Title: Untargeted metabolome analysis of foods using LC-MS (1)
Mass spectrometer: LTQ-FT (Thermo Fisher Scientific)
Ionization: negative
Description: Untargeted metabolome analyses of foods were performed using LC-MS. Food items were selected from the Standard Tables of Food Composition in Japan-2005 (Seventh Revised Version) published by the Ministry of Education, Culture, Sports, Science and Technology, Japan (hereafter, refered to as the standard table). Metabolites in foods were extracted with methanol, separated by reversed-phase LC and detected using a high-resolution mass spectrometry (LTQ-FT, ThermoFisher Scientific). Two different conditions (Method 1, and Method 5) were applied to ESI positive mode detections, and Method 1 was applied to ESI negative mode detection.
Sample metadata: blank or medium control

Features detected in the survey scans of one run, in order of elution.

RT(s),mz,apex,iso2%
6312,810.505,2.3e3,-
6312,695.577,1.9e3,-
6312,435.721,1.9e3,-
6312,1175.308,1.4e3,-
6312,887.516,1.3e3,-
6312,391.787,9.2e2,-
6312,291.771,8.9e2,-
6312,422.799,7.9e2,-
6315,512.709,2.4e3,-
6315,929.432,1.4e3,-
6315,408.734,1.4e3,-
6315,449.382,1.4e3,-
6315,539.716,1.2e3,-
6315,847.582,9.9e2,-
6315,517.595,9.6e2,-
6315,817.578,9.4e2,-
6315,1265.986,8.5e2,-
6315,564.725,7.6e2,-
6317,1104.916,2.5e3,-
6317,751.780,2.5e3,-
6317,920.771,2.5e3,-
6317,845.087,2.4e3,-
6317,518.466,2.4e3,-
6317,518.840,2.4e3,-
6317,613.696,2.3e3,-
6317,479.852,2.3e3,-
6317,482.104,2.3e3,-
6317,599.717,2.1e3,-
6317,1354.021,2.0e3,-
6317,450.508,2.0e3,-
6317,562.516,1.9e3,-
6317,436.729,1.9e3,-
6317,480.172,1.9e3,-
6317,518.093,1.9e3,-
6317,960.968,1.9e3,-
6317,519.590,1.8e3,-
6317,368.317,1.6e3,-
6317,559.888,1.6e3,-
6317,1129.424,1.6e3,-
6317,516.233,1.5e3,-
6317,749.429,1.5e3,-
6317,480.814,1.4e3,-
6317,750.994,1.4e3,-
6317,559.452,1.3e3,-
6317,1118.881,1.3e3,-
6317,613.641,1.3e3,-
6317,699.587,1.2e3,-
6317,564.282,1.2e3,-
6317,963.544,1.1e3,-
6317,451.073,1.0e3,-
6317,449.944,1.0e3,-
6317,448.262,9.9e2,-
6317,958.406,9.8e2,-
6317,752.566,9.7e2,-
6320,742.570,2.2e3,-
6320,671.647,2.1e3,-
6320,551.642,1.7e3,-
6320,596.639,1.5e3,-
6320,362.784,1.4e3,-
6320,568.644,1.4e3,-
6320,374.886,1.4e3,-
6320,745.648,1.2e3,-
6320,652.574,1.2e3,-
6320,395.781,1.2e3,-
6320,613.831,1.1e3,-
6320,217.861,1.0e3,-
6320,639.566,9.8e2,-
6320,451.716,9.8e2,-
6320,263.866,9.7e2,-
6320,568.719,9.5e2,-
6320,380.739,9.4e2,-
6320,451.791,8.4e2,-
6320,771.519,8.0e2,-
6323,716.644,1.9e3,-
6323,496.714,1.8e3,-
6323,378.779,1.5e3,-
6323,333.859,1.4e3,-
6323,375.870,1.3e3,-
6323,502.249,1.3e3,-
6323,629.636,1.0e3,-
6323,278.853,9.2e2,-
6323,188.933,8.8e2,-
6323,612.725,7.8e2,-
6323,171.934,7.6e2,-
6323,650.580,7.5e2,-
6323,580.644,7.3e2,-
6323,788.575,7.3e2,-
6325,525.717,2.2e3,-
6325,235.926,2.1e3,-
6325,642.644,1.9e3,-
6325,463.795,1.8e3,-
6325,615.712,1.6e3,-
6325,687.641,9.3e2,-
6325,336.804,7.3e2,-
6325,506.722,7.1e2,-
6328,1112.651,1.1e3,-
6328,379.786,1.1e3,-
6328,389.795,9.0e2,-
6328,405.789,8.6e2,-
6328,368.319,8.5e2,-
